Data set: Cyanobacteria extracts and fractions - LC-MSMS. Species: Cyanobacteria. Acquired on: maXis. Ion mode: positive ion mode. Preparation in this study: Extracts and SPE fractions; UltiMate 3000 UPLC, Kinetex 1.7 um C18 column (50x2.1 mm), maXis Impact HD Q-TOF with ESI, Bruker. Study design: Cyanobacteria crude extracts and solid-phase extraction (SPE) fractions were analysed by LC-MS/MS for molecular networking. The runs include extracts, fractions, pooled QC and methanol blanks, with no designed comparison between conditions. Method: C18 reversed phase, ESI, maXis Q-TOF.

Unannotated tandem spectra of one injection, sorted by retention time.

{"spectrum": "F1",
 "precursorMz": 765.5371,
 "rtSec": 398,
 "mz_array": [765.905, 765.537],
 "intensity_array": [1, 100]}

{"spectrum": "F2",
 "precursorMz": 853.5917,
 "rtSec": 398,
 "mz_array": [853.591, 851.605, 851.537, 850.543, 765.537, 184.055],
 "intensity_array": [100, 1, 1, 1, 1, 1]}

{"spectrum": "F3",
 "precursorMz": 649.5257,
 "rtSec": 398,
 "mz_array": [647.469, 451.447, 434.439, 433.435, 416.427, 415.423, 137.109, 125.108, 123.092, 111.091, 109.076, 97.074, 95.058, 83.057, 81.040],
 "intensity_array": [100, 5, 20, 46, 7, 22, 6, 5, 8, 8, 7, 10, 9, 5, 5]}

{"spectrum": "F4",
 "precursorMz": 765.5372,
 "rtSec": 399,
 "mz_array": [765.537],
 "intensity_array": [100]}

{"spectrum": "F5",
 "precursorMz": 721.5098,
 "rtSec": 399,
 "mz_array": [721.868, 721.510],
 "intensity_array": [1, 100]}

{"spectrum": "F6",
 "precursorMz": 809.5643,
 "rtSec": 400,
 "mz_array": [809.564, 807.589, 807.555, 807.472, 806.551, 431.842, 429.840, 427.275, 418.251, 402.292, 313.264, 184.055],
 "intensity_array": [100, 1, 1, 1, 1, 1, 1, 1, 1, 1, 1, 1]}

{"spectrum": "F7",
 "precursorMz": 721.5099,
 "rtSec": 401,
 "mz_array": [721.510],
 "intensity_array": [100]}

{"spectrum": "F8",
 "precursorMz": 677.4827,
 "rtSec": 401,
 "mz_array": [677.923, 677.830, 677.483],
 "intensity_array": [1, 1, 100]}

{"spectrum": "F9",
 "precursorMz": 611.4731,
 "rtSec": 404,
 "mz_array": [609.482, 609.408, 609.273, 608.449, 608.400, 608.046, 567.441, 550.252, 549.253, 530.349, 529.349, 285.267, 221.125, 177.092, 157.080, 149.110, 147.094, 133.062, 121.076, 119.061, 107.059, 89.031],
 "intensity_array": [20, 15, 77, 10, 17, 9, 12, 10, 20, 29, 69, 11, 9, 41, 9, 8, 11, 100, 8, 10, 8, 52]}

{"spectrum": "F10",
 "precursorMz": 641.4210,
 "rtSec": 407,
 "mz_array": [411.263, 263.165, 215.127, 209.115, 207.099, 199.130, 197.114, 195.098, 173.113, 173.076, 171.097, 161.075, 159.059, 157.080, 149.074, 147.058, 145.079, 143.063, 135.057, 133.078, 119.061, 109.075],
 "intensity_array": [13, 14, 23, 17, 13, 24, 19, 13, 25, 16, 17, 13, 19, 21, 28, 36, 20, 15, 22, 19, 21, 100]}

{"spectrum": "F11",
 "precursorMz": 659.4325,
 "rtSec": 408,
 "mz_array": [657.436, 213.110, 209.115, 199.130, 197.114, 185.113, 183.098, 173.113, 173.077, 171.097, 161.075, 159.060, 157.080, 149.074, 147.058, 145.078, 143.063, 135.057, 133.077, 121.076, 119.061, 109.075],
 "intensity_array": [25, 33, 22, 19, 18, 15, 19, 23, 16, 18, 19, 18, 25, 21, 29, 17, 17, 25, 16, 15, 17, 100]}

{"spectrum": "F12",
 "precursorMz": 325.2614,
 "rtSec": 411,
 "mz_array": [325.262, 185.118, 173.112, 161.113, 159.095, 143.067, 142.064, 131.063, 111.091, 109.078, 107.059, 105.041, 97.038, 95.058, 85.994],
 "intensity_array": [100, 4, 3, 5, 3, 10, 64, 6, 4, 4, 3, 3, 3, 4, 5]}

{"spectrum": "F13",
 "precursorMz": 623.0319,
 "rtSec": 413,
 "mz_array": [623.031, 558.015, 541.005, 540.004, 478.987, 477.986, 475.990, 457.979, 455.983, 415.967, 413.970, 393.963, 351.951, 331.945, 290.917, 289.932, 287.936],
 "intensity_array": [100, 26, 9, 85, 4, 32, 18, 6, 16, 11, 12, 17, 6, 9, 4, 5, 4]}

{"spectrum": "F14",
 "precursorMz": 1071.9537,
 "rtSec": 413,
 "mz_array": [1071.953, 1069.563, 1069.460, 942.893, 884.374, 651.250, 631.411, 625.255, 623.401, 577.297, 571.240, 563.370, 549.249, 539.214, 500.093, 471.340, 453.166, 436.237, 409.281, 367.121, 243.099, 140.084],
 "intensity_array": [100, 25, 2, 3, 3, 3, 3, 6, 3, 3, 5, 3, 4, 3, 3, 3, 3, 3, 3, 2, 3, 3]}

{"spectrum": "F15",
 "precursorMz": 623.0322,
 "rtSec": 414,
 "mz_array": [623.032, 558.016, 541.006, 540.004, 477.986, 475.989, 457.981, 455.983, 415.965, 413.971, 393.964, 353.948, 351.953, 331.945, 289.931],
 "intensity_array": [100, 25, 9, 82, 30, 16, 5, 15, 9, 10, 17, 4, 6, 8, 4]}

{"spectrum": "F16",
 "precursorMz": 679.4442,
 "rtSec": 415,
 "mz_array": [679.444, 677.483, 677.223, 677.091, 676.434, 663.406, 649.307, 607.289, 603.383, 594.170, 590.223, 527.310, 498.419, 497.416, 314.269, 313.263, 260.181, 259.177, 239.221, 167.122, 149.111, 133.063],
 "intensity_array": [100, 10, 2, 2, 2, 2, 1, 1, 2, 2, 1, 2, 4, 14, 3, 17, 4, 23, 4, 1, 2, 1]}

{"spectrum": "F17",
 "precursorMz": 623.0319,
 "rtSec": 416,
 "mz_array": [623.032, 558.015, 541.006, 540.004, 477.985, 475.990, 457.978, 455.982, 415.966, 413.972, 393.965, 351.953, 331.945, 289.931],
 "intensity_array": [100, 26, 8, 76, 28, 17, 4, 15, 9, 10, 16, 6, 7, 5]}

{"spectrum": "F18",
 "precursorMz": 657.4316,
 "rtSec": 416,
 "mz_array": [657.430, 655.407, 655.298, 654.427, 654.293, 625.302, 613.250, 612.259, 580.230, 577.388, 576.383, 357.193, 189.109, 149.075, 141.140, 133.065, 109.074, 89.031, 85.072],
 "intensity_array": [100, 2, 1, 1, 2, 1, 1, 1, 1, 1, 1, 1, 1, 1, 1, 1, 1, 1, 1]}

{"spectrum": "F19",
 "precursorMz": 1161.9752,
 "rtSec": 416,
 "mz_array": [1161.977, 1159.800, 1159.466, 1158.976, 1158.475, 1157.990, 1126.950, 1126.467, 1125.957, 1125.445, 819.305, 700.482, 699.473, 691.316, 665.318, 647.235, 627.478, 562.197, 389.118, 327.138, 243.099, 155.049],
 "intensity_array": [18, 100, 7, 13, 16, 7, 6, 7, 9, 8, 6, 5, 22, 9, 6, 5, 6, 7, 6, 5, 5, 13]}

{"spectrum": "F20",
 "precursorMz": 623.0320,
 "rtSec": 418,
 "mz_array": [623.032, 558.014, 541.006, 540.004, 477.986, 475.990, 457.979, 455.983, 415.968, 413.971, 393.963, 353.948, 351.952, 331.944, 290.916, 289.932, 269.924],
 "intensity_array": [100, 28, 11, 85, 35, 19, 6, 17, 11, 13, 19, 5, 6, 10, 4, 5, 4]}

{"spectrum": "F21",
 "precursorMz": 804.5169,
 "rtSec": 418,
 "mz_array": [804.517, 802.544, 802.039, 801.582, 801.523, 313.270, 188.084, 177.092, 166.069, 144.054, 133.062, 89.031],
 "intensity_array": [100, 3, 2, 1, 1, 1, 1, 1, 1, 1, 2, 1]}

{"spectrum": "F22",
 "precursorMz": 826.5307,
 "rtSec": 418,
 "mz_array": [826.531, 824.582, 824.494, 823.579, 823.486, 760.486, 184.057],
 "intensity_array": [100, 61, 5, 96, 7, 4, 4]}

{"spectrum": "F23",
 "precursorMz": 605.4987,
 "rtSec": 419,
 "mz_array": [603.443, 550.255, 549.247, 548.240, 547.231, 408.421, 407.418, 390.415, 389.407, 357.196, 151.127, 137.110, 125.106, 123.091, 111.091, 110.079, 109.075, 105.043, 97.073, 95.057, 83.057, 81.041],
 "intensity_array": [100, 31, 17, 40, 9, 19, 43, 9, 28, 12, 10, 15, 14, 24, 23, 8, 32, 10, 29, 18, 25, 12]}

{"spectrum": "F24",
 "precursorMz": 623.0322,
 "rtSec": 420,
 "mz_array": [623.032, 621.269, 592.263, 591.260, 560.235, 559.234, 558.016, 549.247, 540.004, 532.239, 531.237, 477.985, 475.990, 474.237, 455.982, 434.439, 433.435, 416.427, 415.424, 393.965, 111.091, 109.075],
 "intensity_array": [100, 7, 18, 47, 5, 12, 13, 8, 43, 5, 15, 14, 5, 5, 5, 22, 23, 9, 11, 5, 5, 5]}

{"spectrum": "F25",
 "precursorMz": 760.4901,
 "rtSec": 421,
 "mz_array": [760.490, 758.597, 758.514, 758.011, 399.205, 210.101, 188.085, 177.092, 166.070, 155.048, 144.055, 133.062, 89.031],
 "intensity_array": [100, 1, 1, 1, 1, 1, 1, 1, 2, 1, 1, 2, 1]}

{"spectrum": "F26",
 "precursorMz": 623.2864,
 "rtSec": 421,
 "mz_array": [623.286, 621.269, 592.263, 591.260, 560.237, 559.233, 558.016, 550.251, 549.249, 547.232, 540.004, 532.240, 531.238, 515.242, 485.230, 477.986, 475.989, 474.237, 455.983, 415.966, 413.970, 393.964],
 "intensity_array": [100, 13, 24, 53, 12, 28, 17, 13, 28, 10, 53, 13, 34, 8, 7, 22, 13, 15, 11, 8, 8, 11]}

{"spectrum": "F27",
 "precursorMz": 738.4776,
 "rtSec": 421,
 "mz_array": [738.477, 736.528, 735.996, 735.525, 188.085, 177.093, 166.070, 144.055, 133.063, 89.031],
 "intensity_array": [100, 4, 1, 6, 1, 1, 1, 1, 1, 1]}

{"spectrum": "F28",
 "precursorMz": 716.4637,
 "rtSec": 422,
 "mz_array": [716.463, 714.487, 713.984, 177.093, 166.070, 144.054, 133.063, 89.031],
 "intensity_array": [100, 1, 1, 1, 1, 1, 1, 1]}

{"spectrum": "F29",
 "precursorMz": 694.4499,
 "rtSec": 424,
 "mz_array": [694.450, 692.501, 691.498, 188.085, 177.093, 166.070, 144.055, 133.062, 89.030],
 "intensity_array": [100, 2, 5, 1, 1, 1, 1, 1, 1]}

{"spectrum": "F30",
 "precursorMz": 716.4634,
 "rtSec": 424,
 "mz_array": [716.463, 714.524, 714.447, 713.518, 713.456, 672.940, 672.439, 650.427, 639.469, 377.207, 333.177, 177.092, 166.069, 144.053, 133.062, 89.030],
 "intensity_array": [100, 1, 1, 1, 1, 1, 1, 1, 1, 1, 1, 1, 1, 1, 2, 1]}

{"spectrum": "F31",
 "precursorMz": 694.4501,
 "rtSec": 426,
 "mz_array": [694.451, 692.503, 692.395, 692.321, 692.236, 691.496, 691.312, 691.240, 650.926, 650.421, 413.287, 380.315, 379.313, 357.194, 340.186, 339.278, 339.184, 177.092, 166.069, 144.055, 133.063, 89.031],
 "intensity_array": [100, 6, 2, 4, 2, 10, 6, 2, 1, 2, 1, 1, 3, 1, 1, 1, 3, 2, 1, 2, 2, 1]}

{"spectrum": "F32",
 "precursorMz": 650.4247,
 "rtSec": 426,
 "mz_array": [650.423, 647.471, 635.287, 612.253, 611.250, 609.307, 593.240, 567.258, 566.250, 565.244, 550.253, 549.249, 540.266, 539.262, 538.256, 537.248, 523.267, 522.258, 521.253, 503.243, 466.232, 133.063],
 "intensity_array": [100, 2, 2, 5, 17, 3, 2, 4, 6, 10, 1, 5, 1, 7, 14, 2, 2, 1, 4, 2, 1, 1]}

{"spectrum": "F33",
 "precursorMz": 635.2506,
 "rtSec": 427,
 "mz_array": [635.250, 633.235, 550.248, 549.244, 548.240, 547.228, 546.225, 505.252, 504.248, 503.240, 502.233, 501.224, 500.216, 499.209, 498.201, 497.194, 489.225, 488.217, 487.210],
 "intensity_array": [62, 44, 8, 36, 100, 29, 81, 5, 17, 15, 16, 20, 38, 35, 30, 23, 6, 4, 6]}

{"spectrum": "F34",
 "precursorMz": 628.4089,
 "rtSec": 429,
 "mz_array": [628.409, 625.406, 546.223, 188.085, 177.093, 166.069, 144.055, 133.063],
 "intensity_array": [100, 1, 1, 1, 1, 1, 1, 1]}

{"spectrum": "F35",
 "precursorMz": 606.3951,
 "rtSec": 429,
 "mz_array": [606.396, 603.445, 603.388, 551.260, 550.257, 529.350, 177.092, 166.070, 144.054, 133.062, 89.031],
 "intensity_array": [100, 1, 1, 1, 4, 1, 1, 1, 1, 1, 1]}

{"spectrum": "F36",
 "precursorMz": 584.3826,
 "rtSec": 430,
 "mz_array": [584.382, 582.280, 581.877, 581.375, 581.276, 551.254, 550.252, 549.249, 485.314, 177.093, 144.054, 133.063],
 "intensity_array": [100, 4, 1, 1, 6, 1, 2, 4, 1, 1, 1, 1]}

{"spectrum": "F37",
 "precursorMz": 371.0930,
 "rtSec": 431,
 "mz_array": [355.062, 303.009, 301.049, 300.052, 299.051, 286.997, 285.999, 284.998, 283.020, 281.039, 269.967, 268.967, 267.987, 266.986, 265.007, 250.954, 225.028, 169.015, 167.035, 149.023, 91.029, 73.016],
 "intensity_array": [8, 8, 5, 8, 40, 13, 20, 100, 12, 16, 6, 27, 11, 53, 6, 6, 4, 4, 9, 11, 8, 23]}

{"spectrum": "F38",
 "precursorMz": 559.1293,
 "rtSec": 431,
 "mz_array": [559.130, 557.253, 359.062, 358.062, 357.060, 356.063, 355.061, 302.051, 301.050, 300.052, 299.052, 288.039, 286.997, 285.999, 284.998, 227.026, 226.029, 225.039, 224.049, 223.048, 133.061, 89.031],
 "intensity_array": [100, 6, 1, 1, 3, 1, 1, 1, 1, 1, 1, 1, 2, 1, 1, 1, 1, 2, 1, 2, 1, 1]}

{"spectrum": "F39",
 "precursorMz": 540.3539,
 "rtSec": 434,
 "mz_array": [540.354, 538.278, 537.275, 509.280],
 "intensity_array": [16, 23, 100, 5]}

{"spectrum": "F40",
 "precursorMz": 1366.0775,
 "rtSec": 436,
 "mz_array": [1366.080, 1363.807, 1363.088, 1362.884, 1361.832, 1227.504, 1141.486, 635.258, 625.244, 579.235, 565.279, 565.244, 539.207, 536.266, 535.274, 453.169, 431.195, 327.135, 241.094, 230.067, 173.059, 155.048],
 "intensity_array": [100, 2, 1, 2, 2, 2, 2, 2, 3, 2, 2, 2, 2, 3, 16, 3, 2, 2, 3, 2, 2, 7]}

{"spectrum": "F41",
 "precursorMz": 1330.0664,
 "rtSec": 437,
 "mz_array": [1330.069, 1328.100, 1327.710, 1326.592, 1325.216, 926.666, 925.642, 681.418, 659.441, 659.274, 653.173, 638.313, 637.302, 635.244, 607.184, 557.249, 537.276, 536.272, 535.269, 241.089, 185.111, 155.049],
 "intensity_array": [100, 5, 5, 4, 4, 5, 18, 8, 10, 6, 5, 9, 19, 6, 6, 6, 5, 33, 62, 7, 4, 10]}

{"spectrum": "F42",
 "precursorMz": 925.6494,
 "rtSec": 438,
 "mz_array": [925.649],
 "intensity_array": [100]}

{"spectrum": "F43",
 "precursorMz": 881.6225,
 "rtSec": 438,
 "mz_array": [881.623],
 "intensity_array": [100]}

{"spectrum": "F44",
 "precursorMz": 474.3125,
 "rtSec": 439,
 "mz_array": [474.313, 472.303, 471.806, 471.345, 471.295, 453.328, 441.333, 411.328, 408.315, 378.208, 363.163, 357.219, 339.214, 191.160, 177.091, 175.130, 163.125, 133.081, 133.060, 119.060, 95.057, 89.032],
 "intensity_array": [100, 1, 1, 2, 1, 1, 1, 1, 1, 1, 1, 1, 1, 1, 1, 1, 1, 1, 1, 1, 1, 1]}

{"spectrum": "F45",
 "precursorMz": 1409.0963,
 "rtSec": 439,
 "mz_array": [1409.096, 696.212, 682.413, 681.411, 681.244, 660.273, 659.285, 639.306, 638.305, 637.303, 607.187, 565.285, 558.217, 536.272, 535.269, 437.250, 327.131, 322.182, 241.093, 184.050, 155.050, 141.086],
 "intensity_array": [100, 4, 7, 13, 3, 3, 4, 3, 7, 15, 3, 3, 2, 9, 23, 3, 6, 3, 4, 3, 12, 3]}

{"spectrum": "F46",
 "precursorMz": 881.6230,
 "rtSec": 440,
 "mz_array": [881.622],
 "intensity_array": [100]}

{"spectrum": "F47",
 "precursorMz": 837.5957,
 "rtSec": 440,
 "mz_array": [837.596],
 "intensity_array": [100]}

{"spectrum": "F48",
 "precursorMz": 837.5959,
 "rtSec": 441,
 "mz_array": [837.596],
 "intensity_array": [100]}

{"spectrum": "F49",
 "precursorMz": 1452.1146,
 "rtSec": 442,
 "mz_array": [1452.117, 1448.629, 1019.543, 914.533, 874.532, 837.299, 729.319, 689.305, 668.325, 667.311, 665.307, 660.239, 659.228, 653.301, 639.285, 549.244, 536.265, 535.271, 431.187, 327.140, 241.089, 155.048],
 "intensity_array": [100, 4, 4, 4, 4, 4, 4, 6, 8, 21, 5, 4, 4, 6, 6, 4, 5, 15, 4, 4, 6, 11]}

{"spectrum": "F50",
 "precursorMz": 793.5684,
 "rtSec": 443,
 "mz_array": [793.569, 791.546, 760.005, 759.498, 415.184],
 "intensity_array": [100, 1, 1, 1, 2]}

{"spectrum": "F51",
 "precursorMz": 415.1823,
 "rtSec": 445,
 "mz_array": [415.184, 413.303, 210.074, 204.068, 175.092, 173.102, 172.096, 137.110, 135.093, 123.093, 116.027],
 "intensity_array": [26, 29, 6, 10, 4, 8, 62, 6, 5, 4, 100]}

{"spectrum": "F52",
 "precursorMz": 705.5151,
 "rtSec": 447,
 "mz_array": [705.514, 703.493, 703.457, 703.327, 703.169, 702.480, 685.760, 672.451, 671.943, 671.450, 642.503, 641.499, 640.148, 626.479, 546.482, 535.274, 355.060, 145.080, 143.121, 137.072, 111.089, 111.055],
 "intensity_array": [100, 8, 6, 4, 7, 4, 4, 7, 11, 11, 7, 21, 4, 4, 4, 6, 4, 4, 26, 10, 8, 5]}

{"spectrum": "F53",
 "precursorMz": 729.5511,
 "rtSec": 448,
 "mz_array": [729.551, 474.378],
 "intensity_array": [100, 1]}

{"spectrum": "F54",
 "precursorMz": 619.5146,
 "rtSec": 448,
 "mz_array": [617.460, 606.280, 605.276, 573.249, 558.014, 546.256, 545.252, 541.007, 540.004, 535.265, 477.986, 475.990, 455.982, 415.967, 413.969, 407.420, 395.961, 393.963, 353.945, 351.951, 331.944, 289.931],
 "intensity_array": [47, 9, 50, 24, 32, 14, 65, 8, 100, 4, 34, 20, 19, 13, 14, 7, 4, 18, 4, 8, 9, 6]}

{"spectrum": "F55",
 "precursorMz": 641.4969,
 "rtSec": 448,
 "mz_array": [641.497, 639.429, 639.316, 638.424, 621.306, 613.240, 597.331, 596.334, 596.259, 595.326, 585.250, 579.261, 554.282, 553.279, 552.273, 546.403, 545.403, 535.276, 521.251, 503.241],
 "intensity_array": [100, 40, 22, 78, 5, 4, 5, 15, 4, 39, 9, 6, 11, 25, 12, 8, 25, 3, 4, 4]}

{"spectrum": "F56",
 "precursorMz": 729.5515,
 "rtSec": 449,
 "mz_array": [729.552],
 "intensity_array": [100]}

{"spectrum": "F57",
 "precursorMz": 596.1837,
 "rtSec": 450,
 "mz_array": [596.184, 594.396, 593.046, 592.709, 570.188, 569.186, 568.188, 552.178, 551.181, 550.177, 536.346, 535.338, 522.146, 502.376, 501.375, 496.154, 495.150, 494.150, 159.096, 142.916],
 "intensity_array": [79, 100, 5, 5, 10, 7, 14, 6, 6, 7, 7, 16, 4, 9, 20, 6, 5, 11, 5, 7]}

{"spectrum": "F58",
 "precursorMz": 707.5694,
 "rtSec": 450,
 "mz_array": [705.510, 705.459, 705.235, 704.496, 671.945, 671.441, 626.479, 546.487, 537.334, 359.019, 357.056, 356.061, 355.061, 300.288, 299.051, 298.262, 223.046, 144.123, 143.122, 137.072, 111.054, 85.036],
 "intensity_array": [100, 32, 11, 23, 24, 32, 11, 13, 14, 11, 16, 17, 28, 16, 12, 13, 25, 12, 44, 29, 13, 21]}

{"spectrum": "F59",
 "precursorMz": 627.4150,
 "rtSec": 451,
 "mz_array": [627.417, 625.411, 625.292, 625.036, 624.285, 624.035, 613.158, 612.168, 611.169, 607.280, 606.277, 547.297, 546.258, 542.003, 467.337, 449.327, 195.050, 177.093, 166.069, 89.030],
 "intensity_array": [100, 2, 1, 2, 3, 22, 2, 1, 4, 1, 3, 2, 3, 1, 2, 1, 1, 1, 2, 2]}

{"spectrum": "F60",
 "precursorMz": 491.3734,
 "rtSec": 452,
 "mz_array": [458.362, 457.369, 425.336, 417.341, 407.325, 397.342, 383.324, 301.281, 203.089, 151.127, 145.078, 137.109, 123.094, 111.091, 109.076, 99.090, 97.073, 95.058, 85.071, 83.056, 81.040, 69.038],
 "intensity_array": [22, 100, 25, 16, 19, 17, 14, 18, 13, 11, 15, 23, 23, 31, 77, 11, 39, 37, 11, 36, 48, 20]}

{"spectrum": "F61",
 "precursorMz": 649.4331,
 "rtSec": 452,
 "mz_array": [649.434, 647.466, 647.289, 646.448, 646.233, 627.400, 626.727, 619.294, 605.237, 592.264, 591.261, 560.242, 559.226, 558.222, 550.249, 546.217, 545.214, 531.241, 529.218, 501.225, 500.215, 378.223],
 "intensity_array": [100, 4, 21, 4, 8, 4, 6, 4, 4, 5, 15, 6, 6, 6, 3, 4, 4, 5, 7, 6, 4, 4]}

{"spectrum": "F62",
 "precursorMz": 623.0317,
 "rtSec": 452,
 "mz_array": [623.031, 558.016, 541.006, 540.004, 477.985, 475.990, 457.979, 455.983, 415.966, 413.970, 395.960, 393.964, 373.959, 353.947, 351.951, 333.939, 331.943, 329.950, 291.926, 290.915, 289.932, 125.967],
 "intensity_array": [100, 33, 9, 89, 34, 18, 5, 15, 10, 11, 4, 17, 4, 5, 7, 4, 9, 4, 4, 4, 5, 4]}

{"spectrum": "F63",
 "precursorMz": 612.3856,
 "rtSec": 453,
 "mz_array": [612.384, 610.517, 610.425, 610.306, 609.471, 609.413, 609.308, 581.305, 570.305, 567.252, 550.252, 549.249, 548.327, 539.257, 529.307, 523.269, 521.257, 377.209, 133.065],
 "intensity_array": [100, 2, 3, 34, 2, 4, 45, 3, 2, 3, 13, 13, 3, 2, 2, 3, 3, 3, 2]}
